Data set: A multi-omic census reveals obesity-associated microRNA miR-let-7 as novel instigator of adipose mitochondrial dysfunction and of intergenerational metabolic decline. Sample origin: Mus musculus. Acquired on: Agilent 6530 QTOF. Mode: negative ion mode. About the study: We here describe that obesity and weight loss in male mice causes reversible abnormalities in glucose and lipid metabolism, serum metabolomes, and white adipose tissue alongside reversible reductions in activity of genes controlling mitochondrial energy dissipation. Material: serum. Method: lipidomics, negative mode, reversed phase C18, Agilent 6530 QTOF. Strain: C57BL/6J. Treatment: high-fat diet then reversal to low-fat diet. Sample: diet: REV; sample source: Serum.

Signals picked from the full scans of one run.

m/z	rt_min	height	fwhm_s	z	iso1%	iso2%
838.592	7.12	1.1e3	10	-	-	-
681.619	7.13	2.8e3	9	-	-	-
794.614	7.14	1.7e3	10	-	-	-
195.084	7.14	1.4e3	20	-	-	-
159.076	7.14	1.3e3	13	-	-	-
269.245	7.14	1.1e3	7	-	-	-
828.602	7.14	1.9e3	5	1	75	-
456.998	7.14	1.5e3	5	-	-	-
287.993	7.14	1.4e3	2	-	-	-
288.023	7.14	1.3e3	4	-	-	-
886.594	7.15	3.1e3	7	1	50	-
284.266	7.15	1.1e3	27	-	-	-
716.596	7.16	1.5e3	9	1	64	-
225.015	7.16	1.4e3	6	-	-	-
880.667	7.16	1.2e3	8	-	-	-
684.611	7.16	1.1e3	11	1	55	-
499.170	7.18	1.8e3	41	1	36	-
944.603	7.18	1.2e3	5	1	57	-
656.577	7.18	1.1e3	4	-	-	-
862.594	7.19	2.7e3	8	1	59	-
592.566	7.19	1.8e3	6	-	-	-
181.071	7.19	1.3e3	5	-	-	-
820.632	7.19	1.2e3	6	-	-	-
706.562	7.19	2.5e3	7	1	48	-
203.023	7.19	1.3e3	4	-	-	-
421.156	7.20	2.3e3	70	-	-	-
217.122	7.20	2.2e3	7	-	-	-
1197.760	7.20	1.6e3	9	1	77	54
169.062	7.20	1.2e3	9	-	-	-
785.660	7.20	1.2e3	11	-	-	-
297.084	7.21	1.2e3	3	-	-	-
619.018	7.21	1.1e3	28	-	-	-
241.217	7.21	1.1e3	17	-	-	-
700.588	7.24	1.4e3	6	1	53	-
710.625	7.24	1.9e3	12	1	44	-
335.034	7.24	1.4e3	30	-	-	-
225.012	7.24	1.3e3	15	-	-	-
965.999	7.24	1.1e3	77	-	-	-
572.430	7.25	1.6e3	8	1	55	-
470.031	7.25	1.4e3	48	-	-	-
504.998	7.25	1.2e3	16	-	-	-
269.242	7.25	1.1e3	4	-	-	-
430.155	7.25	1.1e3	53	-	-	-
806.602	7.26	2.8e3	14	-	-	-
276.990	7.26	2.7e3	15	-	-	-
341.110	7.26	2.3e3	27	-	-	-
101.000	7.26	1.8e3	3	-	-	-
253.032	7.26	1.2e3	6	-	-	-
682.591	7.28	2.3e3	12	-	-	-
155.001	7.28	1.9e3	9	-	-	-
530.998	7.28	1.1e3	12	-	-	-
309.174	7.29	2.4e3	41	-	-	-
807.611	7.29	1.4e3	7	-	-	-
708.608	7.29	2.5e3	19	1	60	-
664.588	7.29	1.4e3	7	1	61	-
1037.711	7.30	2.6e3	9	1	64	24
799.671	7.30	1.8e3	7	-	-	-
337.229	7.30	1.7e3	37	-	-	-
1119.716	7.31	1.6e3	7	1	68	-
340.124	7.31	1.6e3	34	-	-	-
203.027	7.31	1.5e3	19	-	-	-
849.658	7.31	1.2e3	8	-	-	-
916.707	7.32	1.5e3	10	-	-	-
861.674	7.32	1.3e3	12	-	-	-
1031.695	7.33	1.1e3	9	1	70	-
285.181	7.33	2.1e3	56	-	-	-
697.544	7.33	2.0e3	8	1	49	-
878.670	7.33	1.4e3	9	1	67	-
401.138	7.33	1.3e3	8	-	-	-
233.030	7.33	1.2e3	11	-	-	-
942.693	7.33	1.2e3	3	-	-	-
325.181	7.33	1.1e3	15	-	-	-
860.671	7.34	2.9e3	9	-	-	-
113.070	7.34	2.6e3	2	-	-	-
887.701	7.34	2.0e3	8	1	70	42
288.017	7.34	1.2e3	8	-	-	-
783.633	7.34	1.2e3	7	-	-	-
212.097	7.35	1.3e3	14	-	-	-
797.022	7.35	1.1e3	5	-	-	-
118.969	7.35	1.1e3	38	-	-	-
358.997	7.36	1.8e3	47	-	-	-
219.005	7.36	1.5e3	35	-	-	-
474.402	7.36	1.1e3	54	-	-	-
942.684	7.37	1.1e3	5	1	76	-
417.034	7.38	1.2e3	72	-	-	-
423.143	7.38	1.5e3	24	-	-	-
203.100	7.38	1.1e3	17	-	-	-
101.004	7.40	1.8e3	3	-	-	-
320.999	7.40	1.4e3	6	-	-	-
221.002	7.41	1.4e3	6	-	-	-
238.998	7.41	1.2e3	10	-	-	-
782.623	7.42	1.5e3	4	-	-	-
403.121	7.42	1.2e3	22	-	-	-
403.005	7.43	1.4e3	21	-	-	-
737.591	7.43	1.4e3	8	-	-	-
337.224	7.43	1.3e3	20	-	-	-
655.569	7.44	2.8e3	4	-	-	-
113.070	7.44	2.6e3	6	-	-	-
197.048	7.45	2.1e3	40	-	-	-
657.563	7.45	1.7e3	15	-	-	-
340.121	7.45	1.2e3	4	-	-	-
309.174	7.47	2.6e3	41	-	-	-
277.181	7.47	1.8e3	3	-	-	-
174.001	7.47	1.7e3	52	-	-	-
730.611	7.47	1.1e3	10	-	-	-
639.610	7.48	2.8e3	7	1	30	-
101.000	7.48	2.5e3	14	-	-	-
321.001	7.48	1.8e3	28	-	-	-
280.978	7.48	1.5e3	34	-	-	-
440.994	7.48	1.2e3	4	-	-	-
240.099	7.48	1.2e3	8	-	-	-
441.252	7.48	1.1e3	10	-	-	-
782.630	7.48	1.2e3	3	-	-	-
202.030	7.48	1.2e3	12	-	-	-
684.606	7.49	1.3e3	11	1	53	-
723.564	7.50	3.1e3	7	-	-	-
98.940	7.50	1.2e3	44	-	-	-
644.591	7.51	3.0e3	7	1	58	-
956.976	7.51	1.8e3	96	-	-	-
734.624	7.51	1.5e3	7	-	-	-
710.626	7.51	1.2e3	17	-	-	-
401.138	7.51	1.2e3	10	-	-	-
690.603	7.53	1.3e3	6	-	-	-
240.975	7.53	1.3e3	8	-	-	-
654.586	7.53	1.8e3	5	-	-	-
652.598	7.53	1.1e3	9	-	-	-
485.004	7.53	1.1e3	28	-	-	-
227.201	7.53	1.1e3	16	-	-	-
606.580	7.55	1.5e3	7	1	40	-
720.577	7.55	1.4e3	7	1	61	-
754.650	7.56	1.6e3	8	1	55	-
824.609	7.57	1.2e3	7	1	71	-
146.968	7.57	1.2e3	2	-	-	-
727.625	7.57	2.8e3	8	1	71	-
159.076	7.57	1.5e3	4	-	-	-
223.141	7.58	2.0e3	3	-	-	-
784.659	7.58	1.2e3	9	1	71	-
621.000	7.59	2.1e3	56	-	-	-
669.584	7.60	2.6e3	5	-	-	-
283.033	7.60	2.1e3	69	-	-	-
269.088	7.60	1.5e3	18	-	-	-
181.071	7.60	1.1e3	3	-	-	-
113.070	7.61	2.5e3	7	-	-	-
808.638	7.61	1.4e3	9	1	53	-
520.907	7.61	1.1e3	2	-	-	-
423.419	7.62	1.9e3	11	1	34	-
746.593	7.62	1.8e3	9	-	-	-
808.625	7.62	1.6e3	6	1	47	-
695.605	7.63	1.9e3	5	1	69	-
670.578	7.63	1.9e3	9	1	37	-
632.597	7.63	1.7e3	6	-	-	-
930.724	7.65	2.8e3	7	1	62	-
856.686	7.66	2.4e3	8	-	-	-
892.682	7.66	2.3e3	7	1	55	25
869.663	7.66	1.4e3	9	-	-	-
297.082	7.66	1.3e3	30	-	-	-
485.009	7.67	1.3e3	10	-	-	-
747.589	7.67	1.2e3	6	-	-	-
195.084	7.67	1.6e3	13	-	-	-
233.029	7.67	1.3e3	18	-	-	-
546.018	7.67	1.1e3	59	-	-	-
269.245	7.67	1.1e3	6	-	-	-
965.996	7.67	1.1e3	12	-	-	-
320.998	7.68	1.5e3	7	-	-	-
401.134	7.68	1.2e3	16	-	-	-
365.029	7.68	1.2e3	11	-	-	-
511.352	7.68	1.1e3	7	-	-	-
217.121	7.69	2.5e3	15	-	-	-
972.671	7.69	1.4e3	8	-	-	-
423.145	7.69	1.2e3	8	-	-	-
155.000	7.71	2.4e3	29	-	-	-
375.176	7.71	1.2e3	12	-	-	-
744.987	7.71	1.1e3	9	-	-	-
113.070	7.72	2.5e3	14	-	-	-
219.003	7.72	1.3e3	5	-	-	-
960.740	7.72	3.0e3	7	1	61	-
283.030	7.72	1.7e3	6	-	-	-
806.993	7.72	1.2e3	42	-	-	-
340.125	7.74	1.5e3	12	-	-	-
415.305	7.74	1.4e3	37	-	-	-
531.001	7.74	1.2e3	28	-	-	-
403.119	7.74	1.1e3	14	-	-	-
160.060	7.74	1.1e3	5	-	-	-
197.049	7.76	2.0e3	30	-	-	-
444.983	7.76	1.4e3	53	-	-	-
613.001	7.76	1.4e3	55	-	-	-
669.599	7.76	1.2e3	5	-	-	-
668.607	7.77	2.1e3	12	-	-	-
822.644	7.77	1.4e3	9	1	58	-
253.031	7.77	1.3e3	24	-	-	-
101.002	7.77	2.1e3	16	-	-	-
695.607	7.77	1.1e3	4	-	-	-
277.183	7.78	2.0e3	13	-	-	-
744.626	7.78	1.9e3	8	-	-	-
718.612	7.78	1.5e3	11	-	-	-
234.977	7.78	1.1e3	3	-	-	-
417.035	7.79	1.3e3	41	-	-	-
766.617	7.80	2.5e3	8	1	50	-
285.179	7.80	2.5e3	10	-	-	-
796.630	7.80	1.4e3	7	-	-	-
403.006	7.80	1.3e3	9	-	-	-
202.031	7.80	1.3e3	6	-	-	-
832.617	7.80	1.1e3	8	1	53	-
688.601	7.81	2.7e3	8	-	-	-
715.622	7.81	1.5e3	12	-	-	-
223.140	7.82	2.2e3	8	-	-	-
220.997	7.82	1.7e3	21	-	-	-
745.628	7.82	1.3e3	11	-	-	-
650.605	7.82	1.2e3	10	-	-	-
241.215	7.82	1.1e3	32	-	-	-
567.008	7.82	1.1e3	16	-	-	-
1010.756	7.83	2.9e3	8	1	63	-
325.183	7.83	1.4e3	11	-	-	-
269.246	7.83	1.4e3	5	-	-	-
808.626	7.83	1.3e3	11	-	-	-
690.600	7.83	1.1e3	9	-	-	-
337.229	7.84	1.7e3	73	-	-	-
656.884	7.84	1.5e3	4	-	-	-
689.604	7.84	1.2e3	10	-	-	-
297.242	7.84	1.1e3	21	-	-	-
742.646	7.85	1.4e3	6	-	-	-
739.660	7.85	1.3e3	10	-	-	-
365.029	7.86	1.6e3	17	-	-	-
656.873	7.86	1.1e3	6	-	-	-
738.657	7.87	2.4e3	11	-	-	-
362.981	7.87	1.7e3	58	-	-	-
319.231	7.87	1.3e3	4	-	-	-
227.200	7.87	1.2e3	64	-	-	-
1173.851	7.88	1.3e3	5	1	88	-
311.165	7.88	1.3e3	4	-	-	-
101.001	7.90	1.8e3	4	-	-	-
448.998	7.90	1.5e3	11	-	-	-
307.023	7.90	1.2e3	2	-	-	-
785.006	7.91	1.7e3	73	-	-	-
337.226	7.92	1.2e3	5	-	-	-
130.943	7.93	1.4e3	107	-	-	-
285.181	7.94	2.2e3	12	-	-	-
762.612	7.94	2.1e3	7	1	35	-
225.017	7.94	1.5e3	12	-	-	-
220.998	7.96	1.6e3	7	-	-	-
415.302	7.96	1.1e3	3	-	-	-
202.032	7.98	1.2e3	5	-	-	-
297.082	7.99	1.6e3	17	-	-	-
309.172	8.01	2.2e3	4	-	-	-
352.213	8.01	1.3e3	21	-	-	-
203.026	8.01	1.8e3	21	-	-	-
447.031	8.01	1.3e3	55	-	-	-
403.007	8.01	1.3e3	3	-	-	-
269.089	8.02	1.4e3	9	-	-	-
225.009	8.03	1.3e3	5	-	-	-
423.133	8.04	1.1e3	18	-	-	-
284.988	8.05	1.2e3	9	-	-	-
288.016	8.06	1.2e3	5	-	-	-
366.998	8.06	1.1e3	11	-	-	-
430.157	8.06	1.1e3	24	-	-	-
403.121	8.06	1.1e3	26	-	-	-
722.663	8.07	2.6e3	10	1	56	-
253.032	8.07	1.2e3	7	-	-	-
146.968	8.07	1.1e3	2	-	-	-
234.975	8.09	1.4e3	35	-	-	-
660.584	8.09	1.2e3	6	1	51	-
520.908	8.10	1.7e3	5	-	-	-
225.016	8.10	1.4e3	4	-	-	-
384.934	8.10	1.2e3	4	-	-	-
240.978	8.10	1.2e3	37	-	-	-
710.022	8.10	1.2e3	62	-	-	-
233.029	8.11	1.5e3	39	-	-	-
656.887	8.11	1.5e3	6	-	-	-
988.769	8.11	1.4e3	5	-	-	-
792.865	8.11	1.4e3	5	-	-	-
98.942	8.11	1.1e3	4	-	-	-
504.998	8.11	1.3e3	30	-	-	-
301.005	8.11	1.2e3	19	-	-	-
786.672	8.12	1.2e3	7	-	-	-
160.058	8.12	1.1e3	40	-	-	-
664.622	8.14	2.2e3	8	1	45	-
220.997	8.14	1.6e3	3	-	-	-
712.644	8.14	1.6e3	13	-	-	-
668.633	8.14	1.1e3	10	-	-	-
520.966	8.14	1.1e3	6	-	-	-
738.652	8.14	1.1e3	10	-	-	-
729.637	8.15	2.6e3	9	1	54	27
160.974	8.15	1.9e3	76	-	-	-
756.664	8.15	1.5e3	10	1	60	-
686.604	8.15	1.3e3	11	-	-	-
732.633	8.15	1.1e3	10	-	-	-
695.002	8.16	1.8e3	19	-	-	-
1013.781	8.17	2.7e3	3	-	-	-
449.000	8.17	1.8e3	13	-	-	-
219.005	8.17	1.6e3	29	-	-	-
762.623	8.17	1.4e3	6	1	73	-
225.019	8.17	1.3e3	5	-	-	-
806.645	8.17	1.3e3	10	1	57	-
724.647	8.18	2.5e3	9	1	61	-
692.648	8.18	1.2e3	7	1	43	-
755.659	8.18	1.1e3	7	-	-	-
113.071	8.20	2.4e3	6	-	-	-
415.304	8.20	1.5e3	28	-	-	-
240.097	8.20	1.2e3	9	-	-	-
241.216	8.20	1.1e3	70	-	-	-
309.175	8.21	2.0e3	19	-	-	-
628.020	8.21	1.3e3	71	-	-	-
155.028	8.22	1.5e3	8	-	-	-
284.265	8.22	1.2e3	9	-	-	-
1014.788	8.23	2.3e3	15	1	65	-
530.999	8.23	1.6e3	15	-	-	-
447.026	8.23	1.3e3	6	-	-	-
353.203	8.24	1.9e3	135	-	-	-
297.082	8.24	1.5e3	19	-	-	-
387.197	8.24	1.2e3	5	-	-	-
202.032	8.25	1.5e3	7	-	-	-
990.786	8.25	1.3e3	11	-	-	-
277.181	8.25	1.6e3	8	-	-	-
358.997	8.26	2.0e3	20	-	-	-
449.002	8.26	1.7e3	10	-	-	-
365.031	8.26	1.4e3	17	-	-	-
221.001	8.26	1.4e3	6	-	-	-
98.940	8.26	1.3e3	34	-	-	-
438.967	8.28	1.2e3	21	-	-	-
113.070	8.29	2.5e3	17	-	-	-
482.151	8.29	1.3e3	25	-	-	-
253.030	8.30	1.5e3	19	-	-	-
297.086	8.30	1.4e3	7	-	-	-
423.133	8.30	1.2e3	11	-	-	-
720.647	8.30	1.1e3	12	-	-	-
499.034	8.30	1.1e3	3	-	-	-
181.067	8.30	1.1e3	5	-	-	-
489.286	8.32	1.4e3	4	-	-	-
1038.788	8.32	1.3e3	9	-	-	-
101.000	8.33	2.2e3	24	-	-	-
447.032	8.33	1.5e3	11	-	-	-
482.154	8.33	1.4e3	3	-	-	-
737.682	8.34	2.1e3	8	-	-	-
285.180	8.35	2.3e3	27	-	-	-
608.987	8.35	1.3e3	5	-	-	-
430.155	8.35	1.1e3	29	-	-	-
288.015	8.35	1.5e3	7	-	-	-
138.020	8.35	1.4e3	13	-	-	-
365.027	8.35	1.2e3	4	-	-	-
212.097	8.36	1.1e3	15	-	-	-
341.110	8.37	2.2e3	109	-	-	-
174.001	8.37	1.8e3	79	-	-	-
146.970	8.37	1.1e3	10	-	-	-
477.466	8.38	1.8e3	8	-	-	-
171.095	8.38	1.2e3	14	-	-	-
478.989	8.38	1.2e3	36	-	-	-
225.997	8.38	1.1e3	12	-	-	-
824.660	8.39	1.3e3	9	1	70	-
605.006	8.39	1.3e3	13	-	-	-
746.642	8.39	1.3e3	10	1	61	-
672.602	8.39	1.2e3	6	-	-	-
423.136	8.40	1.2e3	20	-	-	-
520.967	8.40	1.2e3	9	-	-	-
307.024	8.40	1.1e3	13	-	-	-
697.650	8.40	2.1e3	6	-	-	-
447.024	8.40	1.3e3	4	-	-	-
421.157	8.41	1.7e3	13	-	-	-
225.013	8.41	1.5e3	3	-	-	-
202.030	8.43	1.4e3	19	-	-	-
440.998	8.44	1.4e3	18	-	-	-
1176.791	8.44	1.4e3	8	-	-	-
159.075	8.44	1.5e3	4	-	-	-
487.302	8.44	1.5e3	54	-	-	-
741.676	8.44	1.3e3	12	-	-	-
680.647	8.45	2.1e3	12	-	-	-
220.997	8.45	1.7e3	12	-	-	-
253.033	8.45	1.4e3	3	-	-	-
678.638	8.45	1.2e3	9	-	-	-
716.633	8.45	1.2e3	11	-	-	-
794.649	8.46	1.1e3	18	-	-	-
375.177	8.47	1.2e3	46	-	-	-
766.691	8.48	1.3e3	11	-	-	-
523.009	8.48	1.1e3	4	-	-	-
740.674	8.49	2.5e3	13	-	-	-
311.168	8.49	1.2e3	28	-	-	-
301.007	8.50	1.3e3	17	-	-	-
203.026	8.51	1.6e3	40	-	-	-
113.987	8.53	1.6e3	7	-	-	-
649.009	8.53	1.1e3	36	-	-	-
240.978	8.54	1.2e3	17	-	-	-
1176.781	8.54	1.7e3	121	-	-	-
448.999	8.55	1.9e3	14	-	-	-
611.310	8.55	1.4e3	54	1	41	-
155.029	8.55	1.2e3	4	-	-	-
202.985	8.55	1.1e3	16	-	-	-
225.018	8.56	1.5e3	8	-	-	-
438.970	8.56	1.1e3	12	-	-	-
288.013	8.57	1.4e3	6	-	-	-
375.176	8.57	1.2e3	5	-	-	-
529.645	8.57	1.1e3	7	-	-	-
283.031	8.58	2.3e3	18	-	-	-
446.200	8.58	2.2e3	4	-	-	-
98.938	8.58	1.1e3	6	-	-	-
321.004	8.59	1.7e3	3	-	-	-
602.975	8.59	1.3e3	73	-	-	-
421.159	8.59	1.7e3	11	-	-	-
389.998	8.59	1.1e3	4	-	-	-
101.003	8.60	2.0e3	22	-	-	-
225.013	8.61	1.5e3	6	-	-	-
219.005	8.61	1.5e3	3	-	-	-
